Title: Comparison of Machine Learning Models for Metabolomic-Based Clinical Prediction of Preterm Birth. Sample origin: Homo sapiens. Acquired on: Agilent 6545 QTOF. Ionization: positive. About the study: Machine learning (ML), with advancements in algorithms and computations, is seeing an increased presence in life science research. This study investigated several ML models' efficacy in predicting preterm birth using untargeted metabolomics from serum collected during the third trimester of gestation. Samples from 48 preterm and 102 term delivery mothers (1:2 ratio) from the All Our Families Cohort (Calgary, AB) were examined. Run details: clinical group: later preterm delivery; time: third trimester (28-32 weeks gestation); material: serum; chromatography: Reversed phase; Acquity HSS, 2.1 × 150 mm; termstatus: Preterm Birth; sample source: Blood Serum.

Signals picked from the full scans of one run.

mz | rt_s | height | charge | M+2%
786.821 | 50 | 4.1e2 | - | -
448.178 | 50 | 1.5e3 | - | -
582.860 | 50 | 5.3e2 | - | -
106.951 | 50 | 5.3e2 | - | -
854.810 | 50 | 3.3e2 | - | -
454.202 | 51 | 1.5e3 | - | -
297.068 | 51 | 1.1e3 | - | -
364.052 | 51 | 9.9e2 | - | -
552.040 | 51 | 8.4e2 | - | -
620.028 | 51 | 6.5e2 | - | -
302.074 | 51 | 4.5e2 | - | -
673.167 | 51 | 4.4e2 | - | -
198.974 | 51 | 4.1e2 | - | -
760.820 | 51 | 1.4e3 | - | -
828.807 | 51 | 1.0e3 | - | -
422.881 | 51 | 9.9e2 | - | -
354.893 | 51 | 8.7e2 | - | -
490.868 | 51 | 6.9e2 | - | -
191.040 | 52 | 1.2e3 | - | -
232.896 | 52 | 1.1e3 | - | -
284.909 | 52 | 1.0e3 | - | -
546.829 | 52 | 9.4e2 | - | -
614.816 | 52 | 8.2e2 | - | -
553.166 | 52 | 6.8e2 | - | -
480.840 | 52 | 5.6e2 | - | -
548.826 | 52 | 5.1e2 | - | -
234.894 | 52 | 3.9e2 | - | -
286.907 | 52 | 3.1e2 | - | -
410.855 | 52 | 1.1e3 | - | -
478.842 | 52 | 1.1e3 | - | -
342.868 | 52 | 9.1e2 | - | -
412.852 | 52 | 7.6e2 | - | -
134.018 | 52 | 6.6e2 | - | -
274.880 | 52 | 6.8e2 | - | -
402.823 | 52 | 6.5e2 | - | -
344.864 | 52 | 5.9e2 | - | -
391.120 | 53 | 7.5e2 | - | -
276.877 | 53 | 3.7e2 | - | -
208.891 | 53 | 1.2e3 | - | -
406.037 | 53 | 8.6e2 | - | -
298.064 | 53 | 7.1e2 | - | -
164.029 | 53 | 7.0e2 | - | -
82.944 | 54 | 8.4e2 | - | -
219.027 | 54 | 1.0e3 | - | -
370.740 | 54 | 4.4e2 | - | -
333.177 | 54 | 4.1e2 | - | -
189.134 | 54 | 4.0e2 | - | -
193.154 | 55 | 1.6e3 | - | -
96.922 | 55 | 7.5e2 | - | -
432.692 | 55 | 7.1e2 | - | -
138.906 | 55 | 5.3e2 | - | -
488.653 | 55 | 4.2e2 | - | -
106.087 | 55 | 3.8e2 | - | -
129.102 | 55 | 3.4e2 | - | -
254.823 | 55 | 1.7e3 | - | -
198.862 | 55 | 1.3e3 | - | -
314.778 | 55 | 1.0e3 | - | -
372.737 | 55 | 9.2e2 | - | -
430.695 | 55 | 8.1e2 | - | -
320.966 | 55 | 7.1e2 | - | -
312.781 | 55 | 6.6e2 | - | -
316.776 | 55 | 6.3e2 | - | -
494.842 | 55 | 6.3e2 | - | -
154.059 | 55 | 1.2e3 | - | -
374.733 | 55 | 8.1e2 | - | -
152.022 | 55 | 7.1e2 | - | -
378.924 | 55 | 6.3e2 | - | -
249.107 | 55 | 5.1e2 | - | -
490.651 | 55 | 4.5e2 | - | -
434.690 | 55 | 4.0e2 | - | -
200.859 | 55 | 3.9e2 | - | -
205.058 | 55 | 3.3e2 | - | -
156.042 | 56 | 1.5e3 | - | -
261.011 | 56 | 1.1e3 | - | -
258.817 | 56 | 1.1e3 | - | -
253.127 | 56 | 4.5e2 | - | -
298.064 | 56 | 3.8e2 | - | -
196.865 | 56 | 1.3e3 | - | -
396.008 | 56 | 1.1e3 | - | -
316.111 | 56 | 8.1e2 | - | -
376.927 | 56 | 6.2e2 | - | -
231.043 | 56 | 5.2e2 | - | -
453.966 | 56 | 5.2e2 | - | -
455.963 | 56 | 5.0e2 | - | -
263.008 | 56 | 4.3e2 | - | -
160.034 | 56 | 1.5e3 | - | -
318.969 | 56 | 1.2e3 | - | -
182.058 | 56 | 4.6e2 | - | -
297.068 | 56 | 4.1e2 | - | -
397.170 | 56 | 3.8e2 | - | -
328.128 | 56 | 3.8e2 | - | -
537.193 | 57 | 1.1e3 | - | -
237.051 | 57 | 8.1e2 | - | -
398.005 | 57 | 7.4e2 | - | -
150.112 | 57 | 3.9e2 | - | -
204.056 | 57 | 1.6e3 | - | -
170.080 | 57 | 9.9e2 | - | -
169.058 | 57 | 9.8e2 | - | -
159.063 | 57 | 5.1e2 | - | -
177.133 | 57 | 3.2e2 | - | -
306.152 | 58 | 1.2e3 | - | -
247.032 | 58 | 3.9e2 | - | -
145.133 | 58 | 3.8e2 | - | -
219.171 | 58 | 3.7e2 | - | -
129.102 | 58 | 3.3e2 | - | -
134.118 | 58 | 1.4e3 | - | -
100.112 | 58 | 8.0e2 | - | -
365.300 | 58 | 6.4e2 | - | -
228.125 | 58 | 4.5e2 | - | -
208.069 | 59 | 1.5e3 | - | -
203.141 | 59 | 1.3e3 | - | -
446.175 | 59 | 8.5e2 | - | -
162.050 | 59 | 8.1e2 | - | -
218.175 | 59 | 8.1e2 | - | -
143.117 | 59 | 7.8e2 | - | -
142.047 | 59 | 7.5e2 | - | -
234.169 | 59 | 7.4e2 | - | -
395.303 | 59 | 6.6e2 | - | -
270.958 | 59 | 6.5e2 | - | -
154.084 | 59 | 6.1e2 | - | -
157.097 | 59 | 5.2e2 | - | -
217.154 | 59 | 5.0e2 | - | -
198.113 | 59 | 4.8e2 | - | -
176.101 | 59 | 4.0e2 | - | -
195.074 | 59 | 4.0e2 | - | -
262.128 | 59 | 1.4e3 | - | -
276.216 | 59 | 1.4e3 | - | -
156.138 | 59 | 1.3e3 | - | -
188.128 | 59 | 1.2e3 | - | -
172.133 | 59 | 1.2e3 | - | -
208.094 | 59 | 1.1e3 | - | -
240.084 | 59 | 1.1e3 | - | -
180.100 | 59 | 9.0e2 | - | -
178.086 | 59 | 7.5e2 | - | -
146.092 | 59 | 6.7e2 | - | -
216.159 | 59 | 6.3e2 | - | -
204.159 | 59 | 5.7e2 | - | -
210.074 | 59 | 5.7e2 | - | -
98.097 | 59 | 4.6e2 | - | -
337.146 | 59 | 3.7e2 | - | -
263.109 | 59 | 1.8e3 | - | -
190.143 | 59 | 7.8e2 | - | -
208.154 | 59 | 7.5e2 | - | -
291.104 | 59 | 7.1e2 | - | -
215.175 | 59 | 6.4e2 | - | -
231.144 | 59 | 4.4e2 | - | -
123.116 | 59 | 4.1e2 | - | -
245.075 | 59 | 4.1e2 | - | -
156.102 | 59 | 3.6e2 | - | -
328.222 | 59 | 3.4e2 | - | -
224.089 | 60 | 1.0e3 | - | -
261.015 | 60 | 8.7e2 | - | -
152.069 | 60 | 7.4e2 | - | -
186.149 | 60 | 6.8e2 | - | -
219.084 | 60 | 5.7e2 | - | -
249.156 | 60 | 5.0e2 | - | -
168.077 | 60 | 4.2e2 | - | -
212.089 | 60 | 3.7e2 | - | -
126.066 | 60 | 3.6e2 | - | -
194.556 | 60 | 7.0e2 | - | -
172.040 | 60 | 6.0e2 | - | -
104.071 | 60 | 4.2e2 | - | -
148.060 | 60 | 3.4e2 | - | -
120.065 | 60 | 1.4e3 | - | -
241.154 | 60 | 7.3e2 | - | -
184.073 | 60 | 4.0e2 | - | -
229.120 | 61 | 6.0e2 | - | -
217.068 | 61 | 5.8e2 | - | -
282.119 | 61 | 5.6e2 | - | -
90.055 | 61 | 5.3e2 | - | -
102.055 | 61 | 4.8e2 | - | -
104.053 | 61 | 3.6e2 | - | -
205.048 | 61 | 1.5e3 | - | -
123.092 | 61 | 1.1e3 | - | -
174.116 | 61 | 5.8e2 | - | -
129.066 | 61 | 3.9e2 | - | -
209.090 | 61 | 3.8e2 | - | -
203.110 | 61 | 3.8e2 | - | -
192.122 | 61 | 3.4e2 | - | -
231.084 | 61 | 9.1e2 | - | -
194.117 | 61 | 4.3e2 | - | -
247.078 | 61 | 4.3e2 | - | -
291.068 | 61 | 3.3e2 | - | -
70.065 | 62 | 1.7e3 | - | -
160.098 | 62 | 1.0e3 | - | -
102.127 | 62 | 7.4e2 | - | -
204.123 | 62 | 4.3e2 | - | -
127.072 | 62 | 4.0e2 | - | -
216.123 | 62 | 3.2e2 | - | -
260.113 | 62 | 1.3e3 | - | -
191.078 | 62 | 1.1e3 | - | -
190.107 | 62 | 9.6e2 | - | -
217.118 | 62 | 8.3e2 | - | -
213.123 | 62 | 5.8e2 | - | -
134.027 | 62 | 4.0e2 | - | -
128.070 | 62 | 1.4e3 | - | -
220.118 | 62 | 1.2e3 | - | -
192.087 | 62 | 9.0e2 | - | -
174.112 | 62 | 7.6e2 | - | -
284.170 | 62 | 7.2e2 | - | -
159.028 | 62 | 6.1e2 | - | -
232.118 | 62 | 5.4e2 | - | -
133.032 | 63 | 1.3e3 | - | -
278.122 | 63 | 4.9e2 | - | -
142.086 | 63 | 4.0e2 | - | -
261.094 | 63 | 3.9e2 | - | -
187.058 | 63 | 1.7e3 | - | -
172.096 | 63 | 1.2e3 | - | -
136.075 | 63 | 1.1e3 | - | -
158.043 | 63 | 1.1e3 | - | -
216.098 | 63 | 1.0e3 | - | -
140.032 | 63 | 8.6e2 | - | -
187.110 | 63 | 6.7e2 | - | -
131.089 | 63 | 5.1e2 | - | -
178.123 | 63 | 3.3e2 | - | -
176.092 | 63 | 4.4e2 | - | -
126.055 | 64 | 5.4e2 | - | -
214.107 | 64 | 5.0e2 | - | -
198.074 | 64 | 1.2e3 | - | -
183.085 | 64 | 5.0e2 | - | -
246.098 | 64 | 3.1e2 | - | -
143.032 | 66 | 5.7e2 | - | -
93.055 | 66 | 3.7e2 | - | -
205.068 | 66 | 3.3e2 | - | -
152.032 | 66 | 1.1e3 | - | -
100.076 | 66 | 6.3e2 | - | -
224.936 | 67 | 6.5e2 | - | -
123.044 | 67 | 4.5e2 | - | -
127.072 | 67 | 3.5e2 | - | -
223.049 | 67 | 1.2e3 | - | -
184.948 | 67 | 4.7e2 | - | -
226.934 | 67 | 4.2e2 | - | -
156.036 | 68 | 1.3e3 | - | -
182.951 | 68 | 1.2e3 | - | -
166.978 | 68 | 4.8e2 | - | -
98.984 | 68 | 1.0e3 | - | -
104.039 | 68 | 1.0e3 | - | -
133.926 | 68 | 6.4e2 | - | -
229.066 | 68 | 1.1e3 | - | -
176.550 | 68 | 8.9e2 | - | -
158.048 | 68 | 8.2e2 | - | -
90.091 | 68 | 5.4e2 | - | -
157.047 | 68 | 4.7e2 | - | -
202.060 | 68 | 4.2e2 | - | -
88.017 | 68 | 3.7e2 | - | -
81.009 | 69 | 9.6e2 | - | -
172.956 | 69 | 8.6e2 | - | -
146.974 | 69 | 3.4e2 | - | -
209.060 | 69 | 1.6e3 | - | -
114.025 | 69 | 1.2e3 | - | -
286.044 | 69 | 6.1e2 | - | -
112.991 | 69 | 1.1e3 | - | -
113.030 | 70 | 8.4e2 | - | -
239.018 | 70 | 3.5e2 | - | -
174.014 | 70 | 3.3e2 | - | -
188.000 | 70 | 1.2e3 | - | -
313.080 | 70 | 1.0e3 | - | -
157.083 | 70 | 7.2e2 | - | -
154.047 | 70 | 4.2e2 | - | -
172.977 | 70 | 3.9e2 | - | -
94.504 | 70 | 1.6e3 | - | -
147.031 | 70 | 6.4e2 | - | -
94.017 | 70 | 6.1e2 | - | -
120.014 | 70 | 6.1e2 | - | -
215.069 | 71 | 1.3e3 | - | -
90.507 | 71 | 4.0e2 | - | -
193.997 | 71 | 8.9e2 | - | -
136.047 | 71 | 6.2e2 | - | -
131.001 | 71 | 1.8e3 | - | -
85.498 | 71 | 8.0e2 | - | -
943.988 | 71 | 4.6e2 | - | -
137.019 | 72 | 7.4e2 | - | -
213.110 | 72 | 4.1e2 | - | -
289.020 | 72 | 3.9e2 | - | -
158.962 | 72 | 1.4e3 | - | -
191.972 | 72 | 1.1e3 | - | -
186.956 | 72 | 4.3e2 | - | -
90.008 | 72 | 3.2e2 | - | -
158.003 | 72 | 3.1e2 | - | -
89.940 | 72 | 3.1e2 | - | -
163.019 | 72 | 3.1e2 | - | -
149.046 | 72 | 1.6e3 | - | -
191.052 | 72 | 8.6e2 | - | -
132.004 | 72 | 8.5e2 | - | -
161.029 | 72 | 4.8e2 | - | -
249.094 | 72 | 4.0e2 | - | -
61.007 | 72 | 3.6e2 | - | -
244.994 | 72 | 3.5e2 | - | -
162.050 | 73 | 8.7e2 | - | -
205.047 | 73 | 6.7e2 | - | -
216.097 | 73 | 8.8e2 | - | -
167.091 | 73 | 8.0e2 | - | -
251.043 | 73 | 6.5e2 | - | -
248.080 | 73 | 4.2e2 | - | -
284.170 | 73 | 8.0e2 | - | -
391.075 | 73 | 4.8e2 | - | -
176.128 | 73 | 4.3e2 | - | -
144.102 | 74 | 1.3e3 | - | -
196.042 | 74 | 7.9e2 | - | -
233.033 | 74 | 6.0e2 | - | -
226.045 | 74 | 5.9e2 | - | -
203.138 | 74 | 4.9e2 | - | -
146.091 | 74 | 4.5e2 | - | -
467.057 | 74 | 3.6e2 | - | -
116.106 | 74 | 3.6e2 | - | -
302.120 | 74 | 1.7e3 | - | -
128.070 | 74 | 1.5e3 | - | -
217.068 | 74 | 1.2e3 | - | -
247.078 | 74 | 8.7e2 | - | -
190.143 | 74 | 8.3e2 | - | -
298.181 | 74 | 8.1e2 | - | -
232.118 | 74 | 7.9e2 | - | -
219.097 | 74 | 7.8e2 | - | -
194.619 | 74 | 7.3e2 | - | -
234.132 | 74 | 6.3e2 | - | -
134.117 | 74 | 6.0e2 | - | -
244.121 | 74 | 5.9e2 | - | -
200.127 | 74 | 5.8e2 | - | -
303.030 | 74 | 5.4e2 | - | -
395.302 | 74 | 5.3e2 | - | -
103.054 | 74 | 5.2e2 | - | -
315.001 | 74 | 5.1e2 | - | -
230.113 | 74 | 4.9e2 | - | -
212.999 | 74 | 4.3e2 | - | -
226.107 | 74 | 4.1e2 | - | -
339.139 | 74 | 4.1e2 | - | -
234.098 | 74 | 4.0e2 | - | -
225.159 | 74 | 3.9e2 | - | -
248.112 | 74 | 3.6e2 | - | -
190.052 | 74 | 3.3e2 | - | -
337.061 | 74 | 3.2e2 | - | -
217.099 | 74 | 1.9e3 | - | -
172.133 | 74 | 1.8e3 | - | -
204.063 | 74 | 1.6e3 | - | -
215.175 | 74 | 1.6e3 | - | -
213.123 | 74 | 1.5e3 | - | -
218.174 | 74 | 1.5e3 | - | -
148.097 | 74 | 1.4e3 | - | -
200.164 | 74 | 1.3e3 | - | -
176.091 | 74 | 1.1e3 | - | -
260.112 | 74 | 1.1e3 | - | -
153.040 | 74 | 1.0e3 | - | -
184.094 | 74 | 9.6e2 | - | -
312.110 | 74 | 9.1e2 | - | -
102.055 | 74 | 9.1e2 | - | -
216.122 | 74 | 7.6e2 | - | -
299.195 | 74 | 6.9e2 | - | -
318.118 | 74 | 6.8e2 | - | -
224.127 | 74 | 6.7e2 | - | -
159.063 | 74 | 6.5e2 | - | -
139.075 | 74 | 6.2e2 | - | -
196.096 | 74 | 6.2e2 | - | -
191.018 | 74 | 6.1e2 | - | -
318.079 | 74 | 5.7e2 | - | -
184.058 | 74 | 5.6e2 | - | -
269.087 | 74 | 5.5e2 | - | -
307.186 | 74 | 5.5e2 | - | -
388.228 | 74 | 5.3e2 | - | -
233.982 | 74 | 5.3e2 | - | -
259.129 | 74 | 5.3e2 | - | -
252.987 | 74 | 5.3e2 | - | -
185.164 | 74 | 5.3e2 | - | -
293.242 | 74 | 5.2e2 | - | -
326.122 | 74 | 5.1e2 | - | -
267.058 | 74 | 5.1e2 | - | -
170.118 | 74 | 5.0e2 | - | -
103.995 | 74 | 4.6e2 | - | -
227.139 | 74 | 4.1e2 | - | -
357.165 | 74 | 4.0e2 | - | -
221.094 | 74 | 3.9e2 | - | -
268.960 | 74 | 3.8e2 | - | -
289.148 | 74 | 3.7e2 | - | -
152.107 | 74 | 3.7e2 | - | -
224.063 | 74 | 3.5e2 | - | -
394.072 | 74 | 3.5e2 | - | -
306.048 | 74 | 3.4e2 | - | -
366.114 | 74 | 3.3e2 | - | -
574.293 | 74 | 3.2e2 | - | -
174.991 | 75 | 1.7e3 | - | -
180.101 | 75 | 1.6e3 | - | -
198.112 | 75 | 1.4e3 | - | -
299.029 | 75 | 1.3e3 | - | -
287.650 | 75 | 1.1e3 | 2 | -
152.031 | 75 | 1.1e3 | - | -
153.065 | 75 | 9.2e2 | - | -
166.085 | 75 | 8.6e2 | - | -
100.075 | 75 | 8.3e2 | - | -
214.107 | 75 | 8.0e2 | - | -
328.221 | 75 | 8.0e2 | - | -
215.139 | 75 | 7.7e2 | - | -
84.044 | 75 | 7.5e2 | - | -
311.195 | 75 | 7.4e2 | - | -
204.123 | 75 | 7.2e2 | - | -
124.508 | 75 | 7.1e2 | - | -
146.117 | 75 | 6.8e2 | - | -
138.091 | 75 | 6.6e2 | - | -
284.099 | 75 | 6.2e2 | - | -
198.148 | 75 | 6.1e2 | - | -
130.525 | 75 | 6.0e2 | - | -
210.111 | 75 | 6.0e2 | - | -
